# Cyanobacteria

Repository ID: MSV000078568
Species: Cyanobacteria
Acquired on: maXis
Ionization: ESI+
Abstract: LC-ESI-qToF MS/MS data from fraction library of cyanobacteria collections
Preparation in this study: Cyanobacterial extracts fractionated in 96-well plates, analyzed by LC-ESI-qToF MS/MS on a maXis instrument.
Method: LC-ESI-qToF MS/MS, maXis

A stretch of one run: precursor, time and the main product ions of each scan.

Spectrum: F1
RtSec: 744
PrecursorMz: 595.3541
m/z=134.121 | relInt=51
m/z=333.258 | relInt=45
m/z=375.930 | relInt=49
m/z=430.978 | relInt=60
m/z=509.352 | relInt=48
m/z=525.385 | relInt=57
m/z=562.967 | relInt=69
m/z=592.598 | relInt=100
m/z=593.429 | relInt=75
m/z=593.617 | relInt=88

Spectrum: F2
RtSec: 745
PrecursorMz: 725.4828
m/z=205.119 | relInt=100
m/z=239.277 | relInt=26
m/z=245.159 | relInt=28
m/z=469.361 | relInt=45
m/z=470.364 | relInt=33
m/z=471.391 | relInt=53
m/z=497.403 | relInt=52
m/z=499.429 | relInt=38
m/z=523.568 | relInt=35
m/z=685.556 | relInt=48

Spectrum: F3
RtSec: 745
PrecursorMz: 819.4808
m/z=259.126 | relInt=4
m/z=495.385 | relInt=4
m/z=497.399 | relInt=9
m/z=498.391 | relInt=6
m/z=751.668 | relInt=100
m/z=752.670 | relInt=53
m/z=753.675 | relInt=13
m/z=815.654 | relInt=5
m/z=816.663 | relInt=5
m/z=817.747 | relInt=4

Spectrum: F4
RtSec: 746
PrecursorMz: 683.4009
m/z=142.966 | relInt=65
m/z=167.174 | relInt=65
m/z=259.264 | relInt=64
m/z=261.159 | relInt=63
m/z=404.384 | relInt=62
m/z=407.267 | relInt=63
m/z=613.447 | relInt=100
m/z=614.620 | relInt=73
m/z=616.629 | relInt=65
m/z=657.669 | relInt=62

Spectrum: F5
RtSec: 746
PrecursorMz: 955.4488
m/z=158.995 | relInt=21
m/z=226.992 | relInt=24
m/z=495.378 | relInt=11
m/z=497.396 | relInt=13
m/z=751.666 | relInt=100
m/z=752.669 | relInt=36
m/z=773.654 | relInt=11
m/z=909.656 | relInt=20
m/z=952.849 | relInt=12
m/z=953.843 | relInt=16

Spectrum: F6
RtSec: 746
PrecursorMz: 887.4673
m/z=423.459 | relInt=5
m/z=495.382 | relInt=10
m/z=497.395 | relInt=6
m/z=565.657 | relInt=5
m/z=611.379 | relInt=5
m/z=751.667 | relInt=100
m/z=752.672 | relInt=50
m/z=753.669 | relInt=17
m/z=884.837 | relInt=6
m/z=885.864 | relInt=9

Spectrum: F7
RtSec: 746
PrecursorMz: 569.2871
m/z=158.992 | relInt=41
m/z=226.991 | relInt=100
m/z=294.997 | relInt=31
m/z=311.313 | relInt=91
m/z=313.329 | relInt=87
m/z=362.992 | relInt=54
m/z=522.651 | relInt=41
m/z=549.585 | relInt=64
m/z=550.592 | relInt=32
m/z=567.422 | relInt=30

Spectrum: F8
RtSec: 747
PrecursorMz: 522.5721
m/z=108.099 | relInt=54
m/z=181.115 | relInt=55
m/z=191.104 | relInt=50
m/z=205.231 | relInt=51
m/z=226.025 | relInt=48
m/z=330.199 | relInt=47
m/z=353.006 | relInt=51
m/z=441.374 | relInt=100
m/z=490.906 | relInt=57
m/z=517.880 | relInt=50

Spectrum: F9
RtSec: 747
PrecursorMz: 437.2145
m/z=126.131 | relInt=32
m/z=149.048 | relInt=34
m/z=184.917 | relInt=33
m/z=267.094 | relInt=27
m/z=301.026 | relInt=29
m/z=321.191 | relInt=39
m/z=353.279 | relInt=32
m/z=371.237 | relInt=31
m/z=434.368 | relInt=100
m/z=435.302 | relInt=39

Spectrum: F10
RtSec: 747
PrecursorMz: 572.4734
m/z=121.090 | relInt=29
m/z=158.992 | relInt=31
m/z=316.305 | relInt=29
m/z=356.354 | relInt=32
m/z=441.412 | relInt=30
m/z=485.274 | relInt=28
m/z=569.414 | relInt=100
m/z=569.562 | relInt=42
m/z=570.417 | relInt=72
m/z=570.611 | relInt=31

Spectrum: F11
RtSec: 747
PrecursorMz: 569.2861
m/z=158.993 | relInt=28
m/z=226.995 | relInt=100
m/z=311.314 | relInt=29
m/z=313.328 | relInt=90
m/z=362.991 | relInt=53
m/z=430.995 | relInt=36
m/z=549.585 | relInt=37
m/z=566.725 | relInt=36
m/z=567.406 | relInt=28
m/z=567.596 | relInt=33

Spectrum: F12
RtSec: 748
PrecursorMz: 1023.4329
m/z=158.994 | relInt=14
m/z=495.377 | relInt=14
m/z=496.380 | relInt=13
m/z=497.391 | relInt=13
m/z=537.393 | relInt=14
m/z=751.665 | relInt=100
m/z=752.671 | relInt=63
m/z=753.666 | relInt=20
m/z=977.652 | relInt=20
m/z=978.661 | relInt=15

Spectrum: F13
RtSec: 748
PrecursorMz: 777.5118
m/z=109.121 | relInt=15
m/z=226.991 | relInt=19
m/z=311.312 | relInt=21
m/z=495.378 | relInt=100
m/z=496.387 | relInt=29
m/z=523.417 | relInt=50
m/z=524.412 | relInt=33
m/z=525.421 | relInt=17
m/z=775.706 | relInt=23
m/z=775.739 | relInt=25

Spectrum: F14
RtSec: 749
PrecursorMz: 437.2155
m/z=149.055 | relInt=46
m/z=222.959 | relInt=43
m/z=252.926 | relInt=39
m/z=301.233 | relInt=100
m/z=306.297 | relInt=39
m/z=321.205 | relInt=52
m/z=358.212 | relInt=41
m/z=434.318 | relInt=47
m/z=434.364 | relInt=68
m/z=435.302 | relInt=48

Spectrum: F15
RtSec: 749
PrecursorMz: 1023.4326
m/z=158.994 | relInt=10
m/z=535.371 | relInt=8
m/z=751.668 | relInt=100
m/z=751.788 | relInt=10
m/z=752.671 | relInt=50
m/z=753.683 | relInt=14
m/z=754.689 | relInt=10
m/z=773.653 | relInt=10
m/z=841.662 | relInt=8
m/z=977.645 | relInt=11
